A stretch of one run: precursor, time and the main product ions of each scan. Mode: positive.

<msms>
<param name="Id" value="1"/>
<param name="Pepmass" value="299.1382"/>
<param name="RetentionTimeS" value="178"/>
<mz>199.1371 210.1632 228.1953 239.1543 253.2021 255.2582 267.1011 271.2599 281.1646 282.2012</mz>
<h>13.8 70.8 50.6 23.0 14.3 11.9 11.1 84.5 100.0 19.6</h>
</msms>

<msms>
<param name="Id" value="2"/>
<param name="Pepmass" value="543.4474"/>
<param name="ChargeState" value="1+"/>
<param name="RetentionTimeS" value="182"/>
<mz>128.9531 208.1695 210.1850 226.1797 227.2117 417.3464 418.3327 435.3582 436.3380 453.3689</mz>
<h>11.3 7.2 97.2 9.7 100.0 10.4 6.8 36.2 17.0 62.7</h>
</msms>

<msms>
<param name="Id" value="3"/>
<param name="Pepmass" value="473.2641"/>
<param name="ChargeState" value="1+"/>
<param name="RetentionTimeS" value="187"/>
<mz>383.0731 390.8874 412.9967 414.5096 415.2358 430.7847 437.3327 454.4373 455.2910 456.3897</mz>
<h>32.9 18.6 43.1 47.1 63.2 19.6 39.7 37.1 100.0 19.2</h>
</msms>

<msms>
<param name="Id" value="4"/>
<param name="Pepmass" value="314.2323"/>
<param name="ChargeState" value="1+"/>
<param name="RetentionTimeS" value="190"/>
<mz>85.0007 153.0727 255.1726 296.1823 297.1046</mz>
<h>25.0 6.7 100.0 6.4 7.3</h>
</msms>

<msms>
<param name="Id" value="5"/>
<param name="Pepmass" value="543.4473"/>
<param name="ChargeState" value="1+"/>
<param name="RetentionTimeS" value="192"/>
<mz>111.1427 128.9538 164.9221 205.0771 210.1850 227.2117 417.3464 435.3572 436.3374 453.3678</mz>
<h>6.2 8.7 8.5 6.6 100.0 92.4 12.3 37.3 16.0 61.3</h>
</msms>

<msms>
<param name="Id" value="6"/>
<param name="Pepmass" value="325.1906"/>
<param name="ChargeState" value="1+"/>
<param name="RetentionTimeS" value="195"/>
<mz>99.1066 213.1227 265.0898 265.9583 267.1234 281.9965 283.2001 293.2913 307.2557 308.2614</mz>
<h>14.0 10.9 35.5 9.7 12.0 11.2 12.6 12.9 100.0 34.7</h>
</msms>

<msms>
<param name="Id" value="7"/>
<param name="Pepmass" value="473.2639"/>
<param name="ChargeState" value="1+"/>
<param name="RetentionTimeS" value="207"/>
<mz>268.9733 296.1390 301.2632 312.9659 353.2433 386.8320 415.3048 440.3919 454.3768 455.4915</mz>
<h>22.4 24.7 15.4 17.7 15.4 19.0 70.0 22.9 19.3 100.0</h>
</msms>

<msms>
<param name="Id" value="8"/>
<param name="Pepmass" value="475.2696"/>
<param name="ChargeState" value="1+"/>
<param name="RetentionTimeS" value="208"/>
<mz>128.9530 146.9827 164.9218 195.0389 198.9292 270.1139 331.2996 351.2506</mz>
<h>54.6 100.0 33.6 55.8 36.2 37.9 33.1 91.4</h>
</msms>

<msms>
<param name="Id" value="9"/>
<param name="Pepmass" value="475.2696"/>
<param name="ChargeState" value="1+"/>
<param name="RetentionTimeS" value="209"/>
<mz>303.1036 351.2538 392.9913 415.1388 416.2072 417.0768 431.2180 439.1998 457.1444 458.2576</mz>
<h>15.1 33.8 32.3 100.0 68.3 21.9 24.4 18.4 64.0 20.7</h>
</msms>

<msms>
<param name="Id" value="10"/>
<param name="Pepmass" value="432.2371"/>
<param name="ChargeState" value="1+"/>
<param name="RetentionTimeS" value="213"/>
<mz>320.9244 322.9658 396.0211 414.1617 415.1774</mz>
<h>10.6 6.9 7.3 22.9 100.0</h>
</msms>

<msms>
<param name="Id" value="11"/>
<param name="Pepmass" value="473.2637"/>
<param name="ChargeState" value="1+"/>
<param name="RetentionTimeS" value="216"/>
<mz>281.3293 297.1369 367.1674 372.4185 390.9796 413.3297 415.1591 449.5114 454.5146 455.3485</mz>
<h>11.3 12.7 14.4 11.6 11.6 11.7 100.0 14.7 13.5 36.3</h>
</msms>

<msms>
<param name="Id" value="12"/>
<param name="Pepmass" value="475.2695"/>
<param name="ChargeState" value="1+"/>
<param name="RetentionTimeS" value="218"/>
<mz>303.1184 351.2393 393.0783 415.0646 416.1846 430.8860 439.2186 443.2839 457.3503 475.2739</mz>
<h>17.9 34.0 14.0 100.0 90.9 23.1 13.1 15.0 42.4 62.1</h>
</msms>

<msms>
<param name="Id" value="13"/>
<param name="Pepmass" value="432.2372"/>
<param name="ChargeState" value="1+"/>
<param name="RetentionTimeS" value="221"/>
<mz>320.9470 322.9425 396.3684 414.4228 415.1908</mz>
<h>4.9 4.5 11.5 15.3 100.0</h>
</msms>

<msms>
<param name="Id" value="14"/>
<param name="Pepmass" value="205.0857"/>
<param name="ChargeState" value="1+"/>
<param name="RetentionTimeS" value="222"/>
<mz>97.8847 97.9868 149.0594 163.1118 163.2070 164.9205 178.9593 180.2215 200.2010 205.0882</mz>
<h>5.5 6.1 16.7 7.0 6.1 17.1 16.9 6.3 7.1 100.0</h>
</msms>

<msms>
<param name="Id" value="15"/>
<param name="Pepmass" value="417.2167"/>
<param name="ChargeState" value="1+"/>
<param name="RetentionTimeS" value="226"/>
<mz>119.0636 120.0355 126.9690 133.0215 278.0443 295.0355 296.0523</mz>
<h>100.0 64.8 8.1 5.3 4.7 9.9 15.9</h>
</msms>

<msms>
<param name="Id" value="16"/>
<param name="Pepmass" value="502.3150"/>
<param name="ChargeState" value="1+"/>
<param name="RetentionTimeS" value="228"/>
<mz>264.2792 280.2989 411.3759 412.3627 415.2113 425.2775 458.0658 470.3295 483.5232 485.2968</mz>
<h>15.1 13.4 15.6 27.1 100.0 9.4 5.7 11.1 9.3 44.8</h>
</msms>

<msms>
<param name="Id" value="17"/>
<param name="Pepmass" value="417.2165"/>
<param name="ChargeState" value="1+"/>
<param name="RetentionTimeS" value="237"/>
<mz>91.0466 119.0674 120.0586 127.0676 133.0325 277.0808 278.0586 295.0120 296.1169</mz>
<h>4.2 100.0 59.4 8.0 4.7 4.4 6.1 9.9 18.8</h>
</msms>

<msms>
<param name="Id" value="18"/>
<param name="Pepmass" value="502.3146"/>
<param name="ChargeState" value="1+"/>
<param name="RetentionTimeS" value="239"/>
<mz>119.0338 280.2271 281.0888 397.4432 415.1356 416.1711 457.2047 483.5008 484.3640 485.3279</mz>
<h>7.2 7.2 4.5 5.2 100.0 4.7 4.4 7.4 9.9 24.1</h>
</msms>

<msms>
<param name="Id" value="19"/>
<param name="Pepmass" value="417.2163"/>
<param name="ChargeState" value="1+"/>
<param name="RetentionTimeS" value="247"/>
<mz>119.0483 120.0457 126.9888 133.0292 278.0427 295.0593 296.0684</mz>
<h>100.0 62.3 7.4 4.8 5.8 11.4 16.7</h>
</msms>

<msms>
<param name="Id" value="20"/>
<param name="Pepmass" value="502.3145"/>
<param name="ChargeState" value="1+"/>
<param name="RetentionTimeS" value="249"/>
<mz>119.1355 295.1825 415.2061 442.4338 484.4133 485.4486</mz>
<h>6.6 5.9 100.0 4.1 11.5 14.3</h>
</msms>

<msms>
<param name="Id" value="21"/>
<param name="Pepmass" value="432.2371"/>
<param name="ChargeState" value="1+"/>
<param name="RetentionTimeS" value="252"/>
<mz>378.2753 396.3124 414.3622 415.1879</mz>
<h>4.2 22.3 26.5 100.0</h>
</msms>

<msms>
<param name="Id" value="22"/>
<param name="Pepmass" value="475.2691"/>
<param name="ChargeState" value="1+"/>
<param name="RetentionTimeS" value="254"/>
<mz>103.8799 106.0036 160.0429 160.8075 195.0391 208.9895 220.0126 303.1206 313.8220 422.2843</mz>
<h>31.4 29.6 29.7 32.6 100.0 33.8 32.7 60.3 30.6 29.7</h>
</msms>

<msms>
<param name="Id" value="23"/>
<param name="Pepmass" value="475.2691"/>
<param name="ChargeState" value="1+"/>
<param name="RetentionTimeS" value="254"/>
<mz>303.1751 341.2012 343.0861 415.1920 416.2112 417.1384 438.8570 456.4302 457.3359 458.3856</mz>
<h>24.6 20.6 11.4 100.0 47.0 38.1 30.9 28.0 70.8 12.7</h>
</msms>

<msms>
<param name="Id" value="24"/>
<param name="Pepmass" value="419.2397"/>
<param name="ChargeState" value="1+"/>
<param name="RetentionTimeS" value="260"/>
<mz>119.0824 127.1399 275.2614 359.1005 361.1181 375.3663 383.4060 400.4183 401.2974 402.3841</mz>
<h>35.6 29.3 23.6 24.4 25.8 15.5 19.1 22.9 100.0 59.8</h>
</msms>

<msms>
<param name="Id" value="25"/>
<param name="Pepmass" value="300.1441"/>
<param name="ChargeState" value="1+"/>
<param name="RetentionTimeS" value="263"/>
<mz>199.2478 240.0236 252.0903 253.1366 254.2609 264.1887 272.2341 281.2481 282.3502 283.2417</mz>
<h>19.6 15.7 11.5 27.3 33.3 10.3 27.8 13.8 100.0 81.1</h>
</msms>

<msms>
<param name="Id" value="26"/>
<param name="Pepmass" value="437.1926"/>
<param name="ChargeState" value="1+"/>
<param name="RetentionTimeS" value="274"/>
<mz>210.1172 227.1660 228.1923 303.2188 376.4229 395.3577 396.1735 402.3952 419.3632 420.2918</mz>
<h>100.0 22.5 50.0 27.9 5.6 6.3 11.5 6.4 72.6 35.9</h>
</msms>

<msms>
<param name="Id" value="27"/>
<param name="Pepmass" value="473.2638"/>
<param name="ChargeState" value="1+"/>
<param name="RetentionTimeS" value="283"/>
<mz>119.0968 329.0423 357.1592 399.1220 412.9877 414.3040 415.2259 437.2146 455.3021 456.3620</mz>
<h>7.4 22.3 11.1 8.8 13.3 8.0 23.3 35.1 100.0 17.5</h>
</msms>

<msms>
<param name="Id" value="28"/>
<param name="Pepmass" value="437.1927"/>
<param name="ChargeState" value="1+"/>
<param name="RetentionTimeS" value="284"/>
<mz>210.1684 227.1683 228.1930 303.1794 377.1938 395.2577 402.3220 418.4984 419.3900 420.3836</mz>
<h>100.0 19.9 48.2 12.6 4.1 8.0 6.3 4.9 74.6 36.3</h>
</msms>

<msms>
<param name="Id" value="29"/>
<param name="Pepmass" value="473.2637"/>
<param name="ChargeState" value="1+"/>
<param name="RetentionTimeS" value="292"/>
<mz>119.0852 171.1737 201.1064 214.1427 357.1465 409.1572 437.3405 454.1545 455.3485 466.3655</mz>
<h>11.3 4.8 4.6 6.6 100.0 5.0 8.3 6.1 12.4 4.6</h>
</msms>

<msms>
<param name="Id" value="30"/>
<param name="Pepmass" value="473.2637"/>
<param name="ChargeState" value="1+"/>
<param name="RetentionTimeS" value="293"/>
<mz>329.1167 357.0438 412.1089 413.0889 414.4030 415.1390 437.2949 454.2381 455.2560 456.3846</mz>
<h>11.3 18.6 9.4 22.7 15.5 27.2 20.3 19.6 100.0 15.0</h>
</msms>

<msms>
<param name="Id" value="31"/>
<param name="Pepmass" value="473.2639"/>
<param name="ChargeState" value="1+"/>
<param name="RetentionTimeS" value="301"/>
<mz>119.0850 188.8298 214.1446 357.1462 413.3411 427.3455 437.3411 452.4838 455.3515</mz>
<h>12.2 4.3 12.8 100.0 4.5 4.8 7.7 4.2 12.4</h>
</msms>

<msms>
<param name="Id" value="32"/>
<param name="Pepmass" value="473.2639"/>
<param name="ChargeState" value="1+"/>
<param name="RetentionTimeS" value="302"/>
<mz>357.1307 371.4234 413.0636 415.1241 427.2043 431.9749 437.3731 455.2136 455.9121 473.2667</mz>
<h>24.9 12.2 31.6 26.9 11.0 11.7 23.9 100.0 15.0 36.2</h>
</msms>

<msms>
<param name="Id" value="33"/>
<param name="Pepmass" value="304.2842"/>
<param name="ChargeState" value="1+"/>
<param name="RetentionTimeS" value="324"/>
<mz>74.0976 86.0745 122.0704 256.2614 286.2924 287.2023</mz>
<h>9.7 4.0 100.0 11.8 14.9 15.5</h>
</msms>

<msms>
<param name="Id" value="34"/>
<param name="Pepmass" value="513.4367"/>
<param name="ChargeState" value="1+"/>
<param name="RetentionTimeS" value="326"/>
<mz>164.9209 290.1855 339.2667 343.2161 356.2937 357.2785 371.1622 374.3051 391.3321 423.3565</mz>
<h>100.0 7.3 10.1 6.6 21.4 24.7 26.7 45.6 40.0 16.5</h>
</msms>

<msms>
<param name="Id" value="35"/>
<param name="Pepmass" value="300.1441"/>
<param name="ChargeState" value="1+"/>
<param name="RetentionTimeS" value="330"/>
<mz>132.1388 199.1512 240.0219 242.8816 254.1958 264.2419 272.2437 281.2389 282.2733 283.2122</mz>
<h>11.3 58.1 32.0 26.9 18.9 18.2 29.4 21.0 100.0 81.7</h>
</msms>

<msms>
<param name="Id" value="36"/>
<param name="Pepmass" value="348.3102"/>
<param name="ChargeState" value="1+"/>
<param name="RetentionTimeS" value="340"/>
<mz>122.0187 165.9861 256.2980 268.2733 300.2652 304.3374 313.2687 329.3008 330.2384 331.2224</mz>
<h>23.8 30.4 100.0 14.6 74.3 17.2 40.2 15.7 67.9 94.5</h>
</msms>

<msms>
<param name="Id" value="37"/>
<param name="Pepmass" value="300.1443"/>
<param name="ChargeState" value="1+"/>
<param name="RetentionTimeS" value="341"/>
<mz>132.1632 199.2069 200.0034 240.1347 241.0401 257.1342 271.3129 272.3369 282.2190 283.2601</mz>
<h>79.4 42.6 56.1 68.1 49.8 20.5 17.4 24.5 100.0 41.9</h>
</msms>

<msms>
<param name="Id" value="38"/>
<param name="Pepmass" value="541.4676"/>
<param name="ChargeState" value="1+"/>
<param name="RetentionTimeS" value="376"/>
<mz>276.2320 367.2996 384.3257 385.3098 402.3363 419.3628 451.3887 477.4166</mz>
<h>5.0 11.8 29.0 48.7 100.0 78.8 41.9 4.3</h>
</msms>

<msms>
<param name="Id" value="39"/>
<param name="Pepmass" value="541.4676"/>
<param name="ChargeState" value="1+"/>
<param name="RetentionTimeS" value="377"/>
<mz>419.3737 451.3838 477.4301 509.3986</mz>
<h>100.0 25.3 10.6 55.2</h>
</msms>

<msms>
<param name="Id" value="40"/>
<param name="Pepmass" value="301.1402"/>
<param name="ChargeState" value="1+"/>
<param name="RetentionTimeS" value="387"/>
<mz>86.0208 191.1683 198.0777 240.1495 241.1722 245.1276 255.2252 282.2223 283.2745 301.1422</mz>
<h>2.8 2.5 2.5 5.8 2.7 3.8 3.8 25.3 14.5 100.0</h>
</msms>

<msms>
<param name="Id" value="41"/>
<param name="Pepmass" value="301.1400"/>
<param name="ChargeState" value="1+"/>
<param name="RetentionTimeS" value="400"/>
<mz>173.1761 240.2779 241.0841 245.1462 255.2411 265.2597 272.3140 273.2982 282.2186 283.1829</mz>
<h>45.7 28.4 17.1 38.2 80.2 16.7 14.0 17.1 68.8 100.0</h>
</msms>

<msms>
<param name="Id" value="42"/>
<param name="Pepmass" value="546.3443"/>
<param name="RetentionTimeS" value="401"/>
<mz>104.1066 105.1100 184.0731 185.0766 186.0772 527.3318 528.3345 546.3446</mz>
<h>37.8 10.1 100.0 25.6 5.8 18.6 4.0 10.5</h>
</msms>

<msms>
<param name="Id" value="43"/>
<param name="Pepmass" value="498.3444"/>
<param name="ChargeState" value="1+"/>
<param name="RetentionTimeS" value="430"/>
<mz>184.0646 185.0337 186.0237 479.3224 480.2946</mz>
<h>84.1 30.6 13.0 100.0 51.5</h>
</msms>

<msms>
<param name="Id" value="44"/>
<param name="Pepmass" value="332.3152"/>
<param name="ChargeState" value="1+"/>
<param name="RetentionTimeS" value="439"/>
<mz>74.0680 118.1094 122.0292 270.2446 284.2664 314.3127</mz>
<h>5.2 5.6 35.4 29.2 100.0 52.3</h>
</msms>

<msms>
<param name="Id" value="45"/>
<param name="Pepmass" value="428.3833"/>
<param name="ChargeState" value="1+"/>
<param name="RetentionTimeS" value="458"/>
<mz>185.1470 256.1440 269.1587 270.2816 315.3491 316.2770 318.9571 368.3153 410.3915 411.2610</mz>
<h>32.0 16.8 20.6 29.6 18.6 56.0 25.7 29.1 43.8 100.0</h>
</msms>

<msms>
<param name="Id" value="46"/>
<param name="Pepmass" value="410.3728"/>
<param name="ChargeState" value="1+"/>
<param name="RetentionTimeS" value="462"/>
<mz>352.3540 392.3719 393.3961</mz>
<h>100.0 18.3 16.6</h>
</msms>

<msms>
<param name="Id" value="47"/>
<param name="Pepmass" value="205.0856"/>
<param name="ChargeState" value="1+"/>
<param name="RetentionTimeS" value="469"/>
<mz>125.1453 158.9781</mz>
<h>61.8 100.0</h>
</msms>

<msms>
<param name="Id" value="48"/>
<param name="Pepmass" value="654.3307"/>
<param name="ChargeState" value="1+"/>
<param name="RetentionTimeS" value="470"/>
<mz>104.1067 159.9194 184.0731 259.8304 263.9229 373.1685 377.1744 463.2198 475.2790</mz>
<h>12.2 4.2 100.0 4.1 5.0 4.2 4.2 5.1 7.1</h>
</msms>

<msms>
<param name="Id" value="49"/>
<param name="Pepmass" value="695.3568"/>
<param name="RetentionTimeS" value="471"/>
<mz>184.0583 325.2107 610.1688 635.3161 636.3846 637.4332 639.3972 659.2137 677.4224 678.5430</mz>
<h>100.0 12.3 15.6 28.6 14.4 69.4 55.8 18.4 48.4 46.8</h>
</msms>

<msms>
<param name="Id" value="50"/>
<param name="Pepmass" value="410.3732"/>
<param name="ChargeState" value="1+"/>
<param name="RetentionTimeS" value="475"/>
<mz>226.2717 325.1291 352.2420 374.0979 377.2571 391.1759 392.2912 393.2687</mz>
<h>4.3 13.4 100.0 4.6 4.3 13.8 16.8 16.2</h>
</msms>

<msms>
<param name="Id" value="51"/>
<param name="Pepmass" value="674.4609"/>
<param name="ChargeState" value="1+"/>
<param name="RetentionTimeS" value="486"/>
<mz>104.1065 184.0732 210.1839 267.1223 393.1588 445.2700 491.3716 504.3434 671.3766 672.3804</mz>
<h>21.5 100.0 8.3 7.9 7.0 24.0 12.2 17.7 33.1 73.5</h>
</msms>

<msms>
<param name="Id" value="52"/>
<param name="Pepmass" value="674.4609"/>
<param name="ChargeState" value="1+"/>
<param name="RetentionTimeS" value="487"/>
<mz>504.4036 527.3888 545.2704 583.4653 601.2634 615.4221 639.4559 656.7612 657.4620 672.5316</mz>
<h>7.2 11.6 69.7 12.9 100.0 6.9 28.1 22.4 58.6 6.1</h>
</msms>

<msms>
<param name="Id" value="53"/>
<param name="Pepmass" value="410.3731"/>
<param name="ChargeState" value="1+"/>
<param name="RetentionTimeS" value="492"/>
<mz>350.2262 351.2839 352.2439 352.9529 366.3698 368.2768 374.2511 391.3602 392.3417 393.3074</mz>
<h>23.9 16.2 100.0 6.9 10.1 9.6 11.4 14.9 62.5 61.4</h>
</msms>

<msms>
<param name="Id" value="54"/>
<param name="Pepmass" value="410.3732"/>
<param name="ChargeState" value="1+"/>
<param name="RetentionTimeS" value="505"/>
<mz>117.0413 128.9531 164.9210 193.8558 210.0930 226.1053 228.1018 300.7830 309.1773 400.0325</mz>
<h>30.8 46.6 30.3 29.6 46.4 27.6 100.0 30.7 30.3 30.6</h>
</msms>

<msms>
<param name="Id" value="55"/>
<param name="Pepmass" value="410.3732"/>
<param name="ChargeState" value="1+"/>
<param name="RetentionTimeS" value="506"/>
<mz>210.1716 228.0919 350.1749 351.2165 369.1545 373.8199 374.4511 375.3471 392.2625 393.2581</mz>
<h>19.7 30.1 26.9 49.7 12.6 13.7 27.2 19.5 81.9 100.0</h>
</msms>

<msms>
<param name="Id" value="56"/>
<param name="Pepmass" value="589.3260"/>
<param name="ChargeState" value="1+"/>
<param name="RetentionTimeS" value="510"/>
<mz>184.1065 491.3911 528.2102 529.1885 530.3076 531.2592 553.2408 570.3060 571.3644 572.3903</mz>
<h>11.3 9.5 11.5 16.6 13.1 29.9 32.2 27.3 100.0 22.5</h>
</msms>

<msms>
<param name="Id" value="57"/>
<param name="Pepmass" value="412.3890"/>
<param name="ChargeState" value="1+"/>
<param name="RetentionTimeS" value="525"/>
<mz>94.1121 119.0177 194.8982 226.2448 245.0788 245.2224 313.1926 368.0703 371.2201</mz>
<h>25.1 30.0 24.3 27.4 22.6 22.9 25.1 27.0 100.0</h>
</msms>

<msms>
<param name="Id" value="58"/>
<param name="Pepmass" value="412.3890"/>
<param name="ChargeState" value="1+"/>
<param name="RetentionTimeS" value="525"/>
<mz>267.2627 301.1151 352.4082 353.1926 354.2674 371.1882 376.3374 393.2455 394.3638 395.3039</mz>
<h>7.8 11.2 13.9 18.6 43.6 100.0 26.5 18.8 36.0 25.6</h>
</msms>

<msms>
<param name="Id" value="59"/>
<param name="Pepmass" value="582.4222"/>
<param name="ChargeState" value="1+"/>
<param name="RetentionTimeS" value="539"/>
<mz>104.1066 184.0733 201.2470 283.2626 298.0174 298.9376 321.2055 322.2078 524.3703 526.2589</mz>
<h>65.6 56.1 6.1 100.0 8.5 7.1 34.0 39.4 35.4 11.6</h>
</msms>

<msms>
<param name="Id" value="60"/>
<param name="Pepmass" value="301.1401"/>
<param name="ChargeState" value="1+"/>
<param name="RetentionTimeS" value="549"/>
<mz>74.0428 91.0458 102.0769 240.2631 270.3100 271.2712 272.2591 282.2474 283.2256</mz>
<h>7.7 36.5 50.7 100.0 20.2 20.4 14.5 11.8 8.8</h>
</msms>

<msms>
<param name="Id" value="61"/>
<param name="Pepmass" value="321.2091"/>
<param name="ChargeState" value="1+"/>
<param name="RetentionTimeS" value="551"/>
<mz>71.0841 133.0548 191.1516 195.1996 215.1829 261.1739 265.1795 275.1934 276.9608 303.2742</mz>
<h>13.0 19.1 17.4 53.7 29.8 25.0 14.6 22.7 13.0 100.0</h>
</msms>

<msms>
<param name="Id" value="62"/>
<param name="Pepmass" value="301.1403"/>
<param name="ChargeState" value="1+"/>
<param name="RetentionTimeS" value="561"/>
<mz>240.2716 271.2782 273.2494 282.2452 283.2148 301.1434</mz>
<h>100.0 18.4 4.1 7.1 10.2 57.2</h>
</msms>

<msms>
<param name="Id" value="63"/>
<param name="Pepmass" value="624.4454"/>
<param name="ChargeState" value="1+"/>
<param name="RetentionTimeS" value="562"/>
<mz>165.0906 184.0735 205.9575 240.9143 337.2007 431.3806 461.2655 465.2382 526.2900 606.4539</mz>
<h>100.0 39.2 29.2 52.0 51.7 29.9 80.9 30.7 50.9 68.3</h>
</msms>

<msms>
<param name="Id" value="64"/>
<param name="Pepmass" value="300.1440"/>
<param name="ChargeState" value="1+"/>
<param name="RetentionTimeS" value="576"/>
<mz>199.0865 211.1618 240.1520 256.2324 264.2961 265.1302 272.3030 281.1999 282.2434 283.2125</mz>
<h>7.5 9.5 11.8 8.9 19.2 7.4 60.3 8.7 100.0 61.6</h>
</msms>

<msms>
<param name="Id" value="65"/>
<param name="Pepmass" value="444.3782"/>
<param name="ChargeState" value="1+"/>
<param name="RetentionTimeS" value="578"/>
<mz>179.1817 185.1822 257.2334 262.3039 271.1628 340.2928 359.2110 362.9123 426.3207 427.3303</mz>
<h>12.2 100.0 23.4 14.2 9.8 12.6 12.2 9.7 45.2 9.8</h>
</msms>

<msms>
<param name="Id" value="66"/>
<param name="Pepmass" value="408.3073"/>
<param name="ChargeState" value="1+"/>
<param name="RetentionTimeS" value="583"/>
<mz>221.1745 248.1618 249.1654 250.1779 266.1725 267.1758 268.1785 268.8922 390.2984 408.3032</mz>
<h>5.8 38.9 39.6 42.6 72.3 100.0 9.8 4.7 15.9 27.4</h>
</msms>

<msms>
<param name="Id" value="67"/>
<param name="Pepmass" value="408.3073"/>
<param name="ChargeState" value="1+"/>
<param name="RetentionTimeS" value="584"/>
<mz>220.1354 221.1389 222.1397 248.1280 249.1524 250.1476 266.1476 362.2742 390.2838 406.2800</mz>
<h>18.9 97.6 20.0 12.8 29.4 100.0 83.3 56.8 11.3 20.2</h>
</msms>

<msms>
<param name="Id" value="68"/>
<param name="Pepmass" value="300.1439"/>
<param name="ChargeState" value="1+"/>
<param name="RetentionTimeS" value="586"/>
<mz>90.1265 197.0761 211.1926 214.8750 238.2993 240.2492 254.2062 257.7176 282.2636 283.1918</mz>
<h>8.4 4.6 5.8 4.9 5.4 21.1 9.4 6.8 100.0 14.4</h>
</msms>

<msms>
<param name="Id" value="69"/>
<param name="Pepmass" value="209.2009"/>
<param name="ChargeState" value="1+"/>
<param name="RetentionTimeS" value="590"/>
<mz>139.1567 149.0373 167.0030 182.2238 190.0804 191.0661</mz>
<h>19.7 100.0 55.5 15.5 5.1 90.1</h>
</msms>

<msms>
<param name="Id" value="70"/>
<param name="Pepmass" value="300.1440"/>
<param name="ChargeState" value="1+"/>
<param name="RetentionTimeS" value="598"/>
<mz>168.0858 207.1592 215.0862 240.1346 254.2917 257.1797 258.0822 267.3157 282.2672 283.1417</mz>
<h>10.1 14.8 10.8 23.9 15.7 10.7 10.3 19.1 100.0 45.4</h>
</msms>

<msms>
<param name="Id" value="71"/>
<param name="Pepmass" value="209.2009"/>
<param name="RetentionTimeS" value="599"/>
<mz>139.1399 148.9483 166.9292 182.1775 190.9769</mz>
<h>15.5 92.0 48.1 14.9 100.0</h>
</msms>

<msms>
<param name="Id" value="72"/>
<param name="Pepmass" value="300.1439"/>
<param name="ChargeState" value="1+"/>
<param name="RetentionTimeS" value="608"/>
<mz>236.8890 240.0841 241.2487 242.0484 243.1744 254.2673 263.9627 281.2307 282.2574 283.2588</mz>
<h>13.0 12.7 10.4 15.3 19.0 9.0 9.0 19.6 100.0 39.2</h>
</msms>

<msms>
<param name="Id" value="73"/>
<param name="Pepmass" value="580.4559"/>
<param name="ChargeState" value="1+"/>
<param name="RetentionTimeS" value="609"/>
<mz>221.0650 237.1251 265.0753 304.3704 321.1077 524.3723 544.4963 561.5506 562.4998 580.4525</mz>
<h>7.2 27.7 100.0 7.6 21.1 21.3 6.3 15.0 27.6 31.8</h>
</msms>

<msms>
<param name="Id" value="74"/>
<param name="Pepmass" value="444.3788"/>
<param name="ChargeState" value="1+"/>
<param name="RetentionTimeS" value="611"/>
<mz>185.1558 262.2821 270.3192 324.2805 325.3182 342.2380 359.7323 426.4219 427.4073</mz>
<h>100.0 7.8 4.2 5.6 4.7 5.5 7.4 4.9 5.3</h>
</msms>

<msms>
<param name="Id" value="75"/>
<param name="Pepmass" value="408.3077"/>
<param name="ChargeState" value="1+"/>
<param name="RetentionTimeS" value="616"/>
<mz>221.1178 222.2021 249.2275 250.2593 266.2686 322.8913 362.3623 366.3069 390.3419 391.3210</mz>
<h>100.0 35.3 45.0 87.1 94.2 44.8 92.9 44.7 94.9 55.8</h>
</msms>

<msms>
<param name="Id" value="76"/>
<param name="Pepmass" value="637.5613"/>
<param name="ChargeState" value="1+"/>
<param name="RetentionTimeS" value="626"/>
<mz>133.0858 184.0730 208.1695 226.1799 244.1902 319.2981 336.3256 341.2058 581.2426 619.3994</mz>
<h>16.3 6.2 10.4 100.0 6.1 14.9 11.1 7.3 8.1 6.2</h>
</msms>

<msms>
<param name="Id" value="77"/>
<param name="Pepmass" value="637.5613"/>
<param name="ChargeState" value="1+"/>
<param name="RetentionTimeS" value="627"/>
<mz>208.1360 226.1367 244.1872 336.3037 579.3943 628.9335</mz>
<h>7.2 49.2 100.0 79.3 51.4 7.1</h>
</msms>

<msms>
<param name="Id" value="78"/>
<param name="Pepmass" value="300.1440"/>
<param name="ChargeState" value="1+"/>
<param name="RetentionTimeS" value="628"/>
<mz>159.0820 215.0477 229.1833 240.0290 241.1966 257.9635 272.2553 281.3473 282.3320 283.2444</mz>
<h>12.3 6.7 7.5 13.8 11.6 7.0 18.0 8.3 100.0 35.4</h>
</msms>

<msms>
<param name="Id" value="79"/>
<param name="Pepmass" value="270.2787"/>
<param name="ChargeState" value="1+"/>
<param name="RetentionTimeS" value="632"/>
<mz>184.1059 187.2263 211.1601 228.2849 234.0979 235.2559 241.1732 252.2383 253.1917 266.9957</mz>
<h>18.2 26.6 19.5 74.9 31.1 38.9 19.0 100.0 74.6 32.2</h>
</msms>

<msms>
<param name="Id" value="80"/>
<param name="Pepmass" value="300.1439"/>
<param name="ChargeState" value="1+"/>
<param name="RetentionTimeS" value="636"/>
<mz>215.0805 240.0619 242.0714 243.2711 258.1538 268.2758 272.2901 282.2723 283.1716</mz>
<h>4.7 7.6 8.3 6.4 6.4 100.0 16.2 57.1 32.3</h>
</msms>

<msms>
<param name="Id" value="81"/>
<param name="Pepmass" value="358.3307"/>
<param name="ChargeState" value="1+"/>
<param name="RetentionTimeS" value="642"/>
<mz>87.0033 272.3076 284.1489 298.2667 299.2163 340.2325 341.1812</mz>
<h>20.3 43.1 7.0 100.0 5.1 12.7 11.2</h>
</msms>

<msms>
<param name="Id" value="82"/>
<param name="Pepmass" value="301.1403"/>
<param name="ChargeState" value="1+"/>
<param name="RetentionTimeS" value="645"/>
<mz>170.9867 240.1109 240.9531 243.0611 245.1289 268.2495 269.2402 282.2726 283.0883 284.2491</mz>
<h>12.5 14.4 16.2 14.4 34.7 100.0 37.5 26.9 30.7 12.9</h>
</msms>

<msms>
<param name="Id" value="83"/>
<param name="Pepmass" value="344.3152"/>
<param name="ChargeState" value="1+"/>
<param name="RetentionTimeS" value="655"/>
<mz>134.0296 284.3197 312.3201 326.2917 327.2020</mz>
<h>67.1 100.0 5.4 30.7 15.0</h>
</msms>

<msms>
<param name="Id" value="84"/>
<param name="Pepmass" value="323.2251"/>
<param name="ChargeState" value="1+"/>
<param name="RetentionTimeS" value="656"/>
<mz>211.0732 221.1954 262.0375 263.1188 287.2477 291.1727 295.2386 305.2679 305.9745 323.2281</mz>
<h>2.4 2.5 2.4 13.2 6.3 4.7 4.9 15.9 5.7 100.0</h>
</msms>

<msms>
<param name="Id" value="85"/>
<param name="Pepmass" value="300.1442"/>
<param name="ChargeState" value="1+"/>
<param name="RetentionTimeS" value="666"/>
<mz>90.0643 168.1636 200.1674 240.2067 258.8561 269.0948 272.2836 281.3503 282.2635 283.1408</mz>
<h>36.5 35.1 26.2 100.0 25.0 23.4 80.3 35.8 92.2 88.1</h>
</msms>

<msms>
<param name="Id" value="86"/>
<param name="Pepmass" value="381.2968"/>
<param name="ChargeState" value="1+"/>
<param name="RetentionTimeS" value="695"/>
<mz>227.2752 296.2331 321.0107 323.0378 324.2881 337.0303 345.2513 354.9610 363.2711 364.3045</mz>
<h>9.1 8.9 18.1 12.7 7.1 7.7 12.8 6.8 100.0 14.9</h>
</msms>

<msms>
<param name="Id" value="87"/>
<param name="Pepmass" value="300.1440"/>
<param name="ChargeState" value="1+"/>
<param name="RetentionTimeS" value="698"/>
<mz>106.1406 139.1740 194.1789 199.1171 240.1933 241.8347 253.0594 254.1948 268.2394 283.0868</mz>
<h>22.9 25.8 28.7 43.9 75.4 62.3 19.9 22.6 28.7 100.0</h>
</msms>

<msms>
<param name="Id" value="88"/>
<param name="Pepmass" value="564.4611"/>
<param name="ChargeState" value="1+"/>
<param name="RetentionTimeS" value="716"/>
<mz>270.2497 321.1525 382.1920 546.4138 547.2913</mz>
<h>100.0 26.6 4.7 45.7 5.4</h>
</msms>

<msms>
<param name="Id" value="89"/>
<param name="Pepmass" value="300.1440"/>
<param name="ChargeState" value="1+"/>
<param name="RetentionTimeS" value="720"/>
<mz>194.0599 198.0573 199.1649 239.1742 240.0575 241.0115 257.9843 272.2067 282.2042 283.1031</mz>
<h>28.6 22.2 31.8 23.4 29.5 24.7 29.3 28.2 100.0 74.3</h>
</msms>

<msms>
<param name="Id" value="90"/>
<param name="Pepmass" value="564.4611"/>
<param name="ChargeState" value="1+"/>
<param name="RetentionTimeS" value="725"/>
<mz>270.2898 321.2315 546.4669</mz>
<h>100.0 19.9 41.2</h>
</msms>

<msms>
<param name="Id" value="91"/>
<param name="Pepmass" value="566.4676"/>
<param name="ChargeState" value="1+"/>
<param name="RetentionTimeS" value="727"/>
<mz>270.2791 271.2823 272.2857 321.2060 322.2094 547.4556 548.4581 566.4682</mz>
<h>63.6 67.9 4.9 15.7 21.8 19.1 3.8 100.0</h>
</msms>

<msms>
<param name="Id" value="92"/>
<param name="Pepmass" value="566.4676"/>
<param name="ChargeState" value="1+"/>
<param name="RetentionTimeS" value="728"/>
<mz>270.2697 271.2542 272.2734 321.1958 322.1828 547.4639 548.4309</mz>
<h>89.9 100.0 11.8 16.2 20.3 58.6 21.5</h>
</msms>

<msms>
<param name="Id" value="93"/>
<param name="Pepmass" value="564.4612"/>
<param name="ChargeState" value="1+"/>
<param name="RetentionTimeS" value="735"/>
<mz>270.2702 321.2081 382.2935 546.4697 547.3740</mz>
<h>100.0 33.3 8.7 50.6 5.0</h>
</msms>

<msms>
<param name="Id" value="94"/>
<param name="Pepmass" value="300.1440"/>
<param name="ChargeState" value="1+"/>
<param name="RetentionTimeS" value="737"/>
<mz>149.0628 199.1784 214.8991 239.9857 240.9545 242.1302 243.3023 272.2645 282.2358 283.2483</mz>
<h>11.4 10.2 6.8 33.2 12.6 66.1 9.5 40.2 100.0 42.1</h>
</msms>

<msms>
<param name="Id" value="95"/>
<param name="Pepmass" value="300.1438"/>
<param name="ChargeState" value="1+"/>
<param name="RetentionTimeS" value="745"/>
<mz>141.9576 170.0886 179.0981 242.0848 254.2875 264.2931 272.3098 281.2368 282.2947 283.0877</mz>
<h>12.8 12.0 14.3 14.5 25.4 18.0 100.0 28.1 76.7 62.1</h>
</msms>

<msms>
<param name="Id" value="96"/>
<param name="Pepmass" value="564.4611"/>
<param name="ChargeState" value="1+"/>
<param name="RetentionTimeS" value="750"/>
<mz>270.3395 321.2326 382.2789 546.4789</mz>
<h>100.0 29.0 4.2 44.4</h>
</msms>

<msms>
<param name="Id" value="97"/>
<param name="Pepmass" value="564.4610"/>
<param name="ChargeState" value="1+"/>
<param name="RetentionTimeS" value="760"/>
<mz>270.2566 321.2125 508.4257 546.4852 547.4753</mz>
<h>100.0 26.2 7.9 40.8 17.1</h>
</msms>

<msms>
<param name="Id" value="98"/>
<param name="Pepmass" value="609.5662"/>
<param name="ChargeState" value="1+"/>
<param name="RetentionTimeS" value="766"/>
<mz>128.9533 164.9189 210.1851 227.2117 265.1434 298.3071 321.2038 485.3224 502.4629 519.4904</mz>
<h>5.8 5.8 100.0 70.8 26.5 6.9 6.6 4.7 12.8 16.9</h>
</msms>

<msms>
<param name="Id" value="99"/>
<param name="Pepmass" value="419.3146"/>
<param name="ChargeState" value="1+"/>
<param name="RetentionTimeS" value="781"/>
<mz>71.0720 85.0983 113.0587 127.0776 141.1714 149.0033 261.1858 275.0522 289.1223 293.1119</mz>
<h>10.0 27.1 4.6 89.7 5.4 7.2 7.0 100.0 5.4 39.6</h>
</msms>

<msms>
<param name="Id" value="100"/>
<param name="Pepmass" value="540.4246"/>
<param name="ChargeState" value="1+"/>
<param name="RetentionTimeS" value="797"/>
<mz>270.2665 297.1363 522.4901 523.4142</mz>
<h>100.0 10.1 8.9 11.2</h>
</msms>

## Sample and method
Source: Homo sapiens
Preparation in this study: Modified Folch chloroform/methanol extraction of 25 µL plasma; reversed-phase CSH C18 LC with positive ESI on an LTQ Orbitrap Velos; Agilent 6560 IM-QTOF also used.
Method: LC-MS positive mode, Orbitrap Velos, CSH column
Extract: modified Folch chloroform/methanol
Material: plasma
Title: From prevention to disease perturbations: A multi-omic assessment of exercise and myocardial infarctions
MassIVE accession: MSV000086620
